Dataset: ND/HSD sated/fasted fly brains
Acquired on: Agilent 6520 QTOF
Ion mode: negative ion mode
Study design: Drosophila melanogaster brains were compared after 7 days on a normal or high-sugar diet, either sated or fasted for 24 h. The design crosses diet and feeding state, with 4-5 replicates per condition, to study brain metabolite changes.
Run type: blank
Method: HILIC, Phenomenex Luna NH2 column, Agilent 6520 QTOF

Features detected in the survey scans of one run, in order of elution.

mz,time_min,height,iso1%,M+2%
400.860,23.55,6.0e2,-,-
699.798,23.55,5.6e2,-,-
452.829,23.55,5.4e2,-,-
611.791,23.55,5.3e2,-,-
212.913,23.57,1.3e3,-,-
596.810,23.57,1.1e3,-,-
233.047,23.57,9.0e2,-,-
700.789,23.57,7.5e2,-,-
492.801,23.57,6.5e2,-,-
248.972,23.57,6.4e2,-,-
726.786,23.57,6.1e2,-,-
611.784,23.57,5.2e2,-,-
550.769,23.58,9.4e2,-,-
581.813,23.58,5.9e2,-,-
502.836,23.60,7.5e2,-,-
595.795,23.62,8.6e2,-,-
597.815,23.62,6.8e2,-,-
864.726,23.62,5.5e2,-,-
478.839,23.63,8.1e2,-,-
254.954,23.63,8.1e2,-,-
339.899,23.65,8.8e2,-,-
276.876,23.65,7.0e2,-,-
332.886,23.65,6.3e2,-,-
120.039,23.65,5.7e2,-,-
390.870,23.67,8.9e2,-,-
431.830,23.67,6.3e2,-,-
272.884,23.68,1.3e3,-,-
275.880,23.68,9.6e2,-,-
134.972,23.72,1.0e3,-,-
613.784,23.72,9.0e2,-,-
658.790,23.72,8.6e2,-,-
216.917,23.72,5.4e2,-,-
285.050,23.73,7.7e2,-,-
176.976,23.73,6.9e2,-,-
838.743,23.77,8.8e2,-,-
621.823,23.77,6.7e2,-,-
283.265,23.77,6.2e2,-,-
165.135,23.77,5.9e2,-,-
701.801,23.77,5.5e2,-,-
459.831,23.77,5.2e2,-,-
366.887,23.78,8.3e2,-,-
152.933,23.78,8.0e2,-,-
317.892,23.78,7.7e2,-,-
330.848,23.78,7.0e2,-,-
733.761,23.78,5.3e2,-,-
735.767,23.80,6.8e2,-,-
478.835,23.80,6.7e2,-,-
120.037,23.80,6.3e2,-,-
211.922,23.80,5.3e2,-,-
276.925,23.82,7.8e2,-,-
235.922,23.82,7.1e2,-,-
595.791,23.83,9.0e2,-,-
864.723,23.83,5.3e2,71,-
195.936,23.85,6.2e2,-,-
373.865,23.85,6.1e2,-,-
296.881,23.85,5.6e2,-,-
684.786,23.85,5.4e2,-,-
212.914,23.87,1.2e3,-,-
442.874,23.87,1.0e3,-,-
254.957,23.87,9.2e2,-,-
340.895,23.87,5.8e2,-,-
459.834,23.87,5.3e2,-,-
716.760,23.88,6.9e2,-,-
699.788,23.88,6.7e2,-,-
186.977,23.90,1.1e3,-,-
502.840,23.90,7.7e2,-,-
614.784,23.90,6.5e2,44,-
285.097,23.90,6.2e2,-,-
122.969,23.90,5.2e2,-,-
312.986,23.92,5.4e2,-,-
639.779,23.93,1.1e3,-,-
253.018,23.93,8.4e2,-,-
630.796,23.95,9.8e2,-,-
332.888,23.95,9.3e2,-,-
1041.050,23.97,8.5e2,-,-
674.787,23.97,5.8e2,-,-
272.884,23.98,1.1e3,-,-
478.831,24.00,7.6e2,-,-
340.891,24.00,5.7e2,-,-
413.825,24.02,1.3e3,-,-
208.068,24.02,8.1e2,-,-
708.772,24.02,6.6e2,-,-
248.869,24.02,6.4e2,-,-
492.803,24.03,8.1e2,-,-
233.044,24.03,7.9e2,-,-
538.800,24.03,5.4e2,-,-
604.812,24.03,5.3e2,-,-
272.880,24.05,1.3e3,-,-
138.935,24.05,1.2e3,-,-
390.869,24.05,1.0e3,-,-
94.981,24.05,7.4e2,-,-
400.859,24.05,6.7e2,-,-
235.917,24.05,6.5e2,-,-
283.262,24.05,5.3e2,-,-
275.879,24.07,7.5e2,-,-
193.052,24.08,5.7e2,-,-
198.953,24.10,8.3e2,-,-
786.757,24.10,7.9e2,-,-
639.783,24.12,1.1e3,-,-
761.765,24.12,7.6e2,-,-
716.758,24.12,7.4e2,-,-
735.776,24.12,7.0e2,-,-
551.816,24.12,7.0e2,-,-
376.849,24.12,5.7e2,-,-
196.908,24.13,1.3e3,-,-
658.790,24.13,1.1e3,-,-
276.881,24.13,7.4e2,-,-
254.955,24.15,8.5e2,-,-
271.879,24.15,7.2e2,-,-
701.792,24.15,5.6e2,-,-
198.908,24.15,5.5e2,-,-
348.858,24.17,6.8e2,-,-
690.763,24.17,6.4e2,-,-
171.138,24.17,6.3e2,-,-
459.828,24.17,6.2e2,-,-
373.860,24.18,6.0e2,-,-
343.996,24.20,1.1e3,-,-
501.844,24.20,9.3e2,-,-
134.972,24.20,8.8e2,-,-
141.017,24.20,6.0e2,-,-
683.790,24.22,7.9e2,-,-
595.789,24.23,1.2e3,-,-
379.912,24.23,8.8e2,-,-
287.911,24.23,8.8e2,-,-
276.930,24.23,8.6e2,-,-
197.040,24.23,7.8e2,-,-
319.885,24.25,5.2e2,-,-
734.768,24.27,1.2e3,-,-
314.892,24.27,1.0e3,-,-
984.000,24.27,5.3e2,-,-
374.851,24.28,1.1e3,-,-
1002.923,24.28,9.9e2,-,-
313.902,24.28,8.5e2,-,-
254.960,24.28,7.4e2,-,-
356.844,24.28,6.6e2,-,-
537.803,24.30,7.8e2,-,-
551.812,24.30,7.7e2,-,-
312.984,24.32,8.1e2,-,-
683.795,24.32,6.2e2,-,-
339.899,24.33,8.4e2,-,-
296.876,24.33,7.3e2,-,-
392.855,24.33,6.9e2,-,-
320.885,24.33,5.7e2,-,-
362.893,24.33,5.6e2,-,-
492.797,24.35,7.0e2,-,-
1000.923,24.37,1.1e3,-,-
516.813,24.37,7.7e2,-,-
701.802,24.37,5.6e2,-,-
983.998,24.37,5.6e2,-,-
735.773,24.37,5.4e2,-,-
681.791,24.38,8.2e2,-,-
152.930,24.38,8.1e2,-,-
332.892,24.38,7.7e2,-,-
538.810,24.38,6.1e2,-,-
560.809,24.40,1.0e3,-,-
736.765,24.40,5.9e2,-,-
196.910,24.43,1.2e3,-,-
208.068,24.45,1.0e3,-,-
837.744,24.45,5.6e2,-,-
1041.035,24.47,1.1e3,29,-
691.978,24.47,1.0e3,-,-
690.766,24.47,5.6e2,-,-
379.906,24.48,1.1e3,-,-
254.956,24.48,9.3e2,-,-
759.769,24.48,8.9e2,-,-
550.765,24.48,8.6e2,-,-
198.954,24.48,8.5e2,-,-
329.031,24.48,7.1e2,-,-
235.918,24.48,6.8e2,-,-
538.801,24.48,6.4e2,-,-
621.831,24.48,6.4e2,-,-
141.014,24.48,5.9e2,-,-
176.980,24.50,9.8e2,-,-
431.834,24.50,9.7e2,-,-
271.883,24.50,6.9e2,-,-
733.770,24.50,6.7e2,-,-
544.846,24.50,6.6e2,-,-
313.898,24.52,6.2e2,-,-
197.037,24.52,5.9e2,-,-
353.858,24.53,1.2e3,-,-
614.782,24.53,6.8e2,-,-
296.880,24.53,6.4e2,-,-
255.232,24.55,1.1e3,-,-
683.787,24.55,8.0e2,-,-
838.737,24.55,6.2e2,-,-
408.876,24.55,6.2e2,-,-
317.893,24.55,5.5e2,-,-
432.830,24.57,1.2e3,-,-
726.787,24.57,7.5e2,-,-
317.888,24.57,6.9e2,-,-
152.931,24.57,6.5e2,-,-
621.824,24.58,8.3e2,-,-
276.878,24.58,7.8e2,-,-
521.849,24.58,5.8e2,-,-
537.806,24.60,1.0e3,-,-
208.069,24.60,8.6e2,-,-
253.017,24.60,7.6e2,-,-
691.968,24.60,6.7e2,-,-
400.861,24.62,6.7e2,-,-
295.883,24.62,6.5e2,-,-
313.905,24.62,6.2e2,-,-
735.763,24.62,6.1e2,-,-
640.781,24.63,9.2e2,-,-
630.793,24.63,7.6e2,59,-
708.772,24.63,7.4e2,-,-
235.921,24.63,6.4e2,-,-
350.856,24.63,5.8e2,-,-
271.880,24.65,6.6e2,-,-
176.979,24.67,7.5e2,-,-
291.083,24.67,6.3e2,-,-
554.816,24.68,1.1e3,-,-
330.901,24.68,1.1e3,-,-
596.806,24.70,1.3e3,-,-
595.793,24.70,1.3e3,-,-
397.042,24.70,5.4e2,-,-
408.822,24.70,5.3e2,-,-
252.922,24.72,9.9e2,-,-
762.765,24.72,8.2e2,-,-
356.994,24.72,5.2e2,-,-
285.047,24.73,8.1e2,-,-
134.968,24.73,7.3e2,-,-
285.097,24.73,7.2e2,-,-
197.041,24.73,6.1e2,-,-
364.889,24.75,1.3e3,-,-
516.800,24.75,9.7e2,-,-
761.766,24.77,1.1e3,-,-
276.931,24.77,7.9e2,-,-
152.933,24.77,6.6e2,-,-
287.913,24.78,8.7e2,-,-
698.757,24.78,7.3e2,-,-
171.139,24.78,6.1e2,-,-
177.038,24.78,5.6e2,-,-
684.786,24.80,7.1e2,47,-
392.860,24.80,6.2e2,-,-
452.823,24.80,6.0e2,-,-
285.101,24.80,5.4e2,-,-
478.832,24.82,7.8e2,-,-
320.889,24.82,5.2e2,-,-
630.796,24.83,7.8e2,-,-
356.849,24.83,7.1e2,-,-
690.760,24.83,6.5e2,-,-
175.956,24.83,6.3e2,-,-
373.862,24.83,6.2e2,-,-
248.971,24.83,5.6e2,-,-
820.734,24.83,5.5e2,-,-
330.850,24.85,8.0e2,-,-
804.766,24.85,6.7e2,47,-
216.914,24.85,5.9e2,-,-
353.859,24.87,1.2e3,-,-
622.821,24.87,1.1e3,-,-
276.879,24.87,8.6e2,-,-
337.063,24.87,7.4e2,-,-
176.976,24.87,7.3e2,-,-
235.923,24.87,6.5e2,-,-
576.819,24.87,5.4e2,-,-
343.999,24.88,1.0e3,-,-
253.021,24.88,9.6e2,-,-
681.791,24.88,9.5e2,-,-
786.756,24.88,7.4e2,63,-
431.838,24.88,7.1e2,-,-
648.807,24.88,6.3e2,-,-
141.017,24.88,5.8e2,-,-
339.893,24.90,1.0e3,-,-
838.745,24.90,9.2e2,-,-
343.996,24.90,7.9e2,-,-
551.811,24.90,7.0e2,-,-
319.887,24.92,8.6e2,-,-
275.882,24.92,8.4e2,-,-
459.833,24.92,5.4e2,-,-
657.796,24.93,1.2e3,-,-
254.955,24.93,9.6e2,-,-
379.909,24.93,9.0e2,-,-
597.811,24.93,6.6e2,-,-
598.815,24.93,5.7e2,-,-
595.801,24.95,8.8e2,-,-
381.898,24.95,5.6e2,-,-
197.040,24.95,5.4e2,-,-
840.737,24.95,5.3e2,-,-
366.886,24.97,6.6e2,-,-
716.761,24.98,7.2e2,-,-
701.800,24.98,6.6e2,-,-
374.850,25.00,1.2e3,-,-
550.764,25.00,8.1e2,-,-
134.973,25.00,8.0e2,-,-
155.061,25.02,1.3e3,-,-
176.046,25.02,1.1e3,-,-
559.809,25.02,8.2e2,-,-
381.905,25.02,5.3e2,-,-
839.742,25.03,5.8e2,-,-
195.939,25.03,5.4e2,-,-
276.931,25.05,7.9e2,-,-
209.933,25.05,5.9e2,-,-
710.777,25.05,5.2e2,-,-
434.828,25.05,5.2e2,-,-
700.797,25.07,9.9e2,-,-
581.812,25.07,9.4e2,-,-
296.884,25.08,7.0e2,-,-
674.786,25.08,5.6e2,-,-
538.797,25.08,5.3e2,-,-
208.072,25.10,8.9e2,-,-
452.825,25.12,6.4e2,-,-
521.849,25.12,5.4e2,-,-
733.772,25.12,5.4e2,-,-
631.787,25.12,5.4e2,-,-
916.720,25.13,5.6e2,-,-
996.002,25.15,9.7e2,-,-
295.884,25.15,6.4e2,-,-
312.985,25.15,6.4e2,-,-
559.807,25.15,6.2e2,-,-
555.809,25.15,5.7e2,-,-
452.831,25.17,5.9e2,-,-
623.825,25.17,5.4e2,-,-
174.060,25.18,6.6e2,-,-
621.817,25.18,6.4e2,-,-
984.004,25.18,5.6e2,-,-
759.769,25.20,9.4e2,-,-
285.047,25.20,8.2e2,-,-
332.898,25.22,8.6e2,-,-
400.862,25.22,6.8e2,-,-
491.802,25.23,7.5e2,-,-
593.782,25.23,6.9e2,-,-
362.897,25.23,6.4e2,-,-
736.766,25.23,6.4e2,-,-
366.883,25.23,6.2e2,-,-
561.809,25.23,5.6e2,-,-
175.956,25.25,5.7e2,-,-
165.136,25.25,5.5e2,-,-
890.727,25.25,5.2e2,-,-
176.978,25.27,9.6e2,-,-
516.796,25.27,7.6e2,-,-
392.858,25.27,6.5e2,-,-
690.764,25.28,6.8e2,-,-
312.979,25.28,6.5e2,-,-
623.820,25.28,5.6e2,-,-
595.793,25.30,1.2e3,-,-
319.891,25.30,7.6e2,-,-
340.893,25.30,7.3e2,-,-
708.780,25.30,5.8e2,-,-
701.801,25.30,5.8e2,-,-
701.796,25.32,6.2e2,-,-
478.837,25.33,9.1e2,-,-
350.855,25.33,5.8e2,-,-
555.813,25.33,5.7e2,-,-
276.929,25.35,9.7e2,-,-
276.878,25.35,7.2e2,-,-
337.062,25.35,6.9e2,-,-
152.932,25.37,7.5e2,-,-
840.740,25.37,5.3e2,-,-
314.889,25.38,1.2e3,-,-
502.836,25.38,1.0e3,-,-
684.788,25.38,5.3e2,-,-
597.813,25.40,6.4e2,-,-
596.802,25.42,1.2e3,-,-
255.234,25.42,9.8e2,-,-
681.788,25.42,7.7e2,-,-
735.763,25.42,6.7e2,-,-
373.863,25.42,6.4e2,-,-
366.887,25.42,6.2e2,-,-
235.920,25.42,6.2e2,-,-
329.026,25.42,6.0e2,-,-
295.889,25.42,5.9e2,-,-
604.810,25.42,5.8e2,-,-
556.806,25.42,5.5e2,-,-
708.771,25.42,5.4e2,-,-
141.017,25.43,6.6e2,-,-
168.963,25.45,1.1e3,-,-
551.816,25.45,9.5e2,-,-
208.070,25.45,7.0e2,-,-
381.901,25.45,6.6e2,-,-
838.749,25.45,6.0e2,-,-
291.086,25.45,6.0e2,-,-
195.936,25.47,5.8e2,-,-
390.864,25.48,7.9e2,-,-
804.768,25.48,6.2e2,-,-
983.996,25.50,8.9e2,-,-
459.830,25.50,7.0e2,-,-
812.744,25.50,6.4e2,-,-
611.788,25.50,6.0e2,-,-
1031.983,25.50,5.3e2,-,-
313.043,25.50,5.2e2,-,-
397.042,25.50,5.2e2,-,-
235.917,25.50,5.2e2,-,-
698.747,25.52,6.6e2,-,-
329.033,25.52,6.0e2,-,-
295.887,25.53,9.9e2,-,-
640.781,25.53,8.8e2,39,-
516.801,25.53,8.6e2,-,-
313.901,25.53,7.7e2,-,-
478.832,25.53,7.1e2,-,-
283.263,25.53,6.0e2,-,-
306.077,25.53,5.5e2,-,-
255.230,25.55,1.2e3,-,-
143.108,25.55,6.7e2,-,-
157.947,25.55,6.0e2,-,-
544.846,25.55,6.0e2,-,-
840.748,25.55,5.8e2,-,-
716.763,25.57,7.0e2,-,-
248.974,25.57,6.9e2,-,-
812.754,25.57,6.9e2,-,-
435.079,25.57,6.3e2,-,-
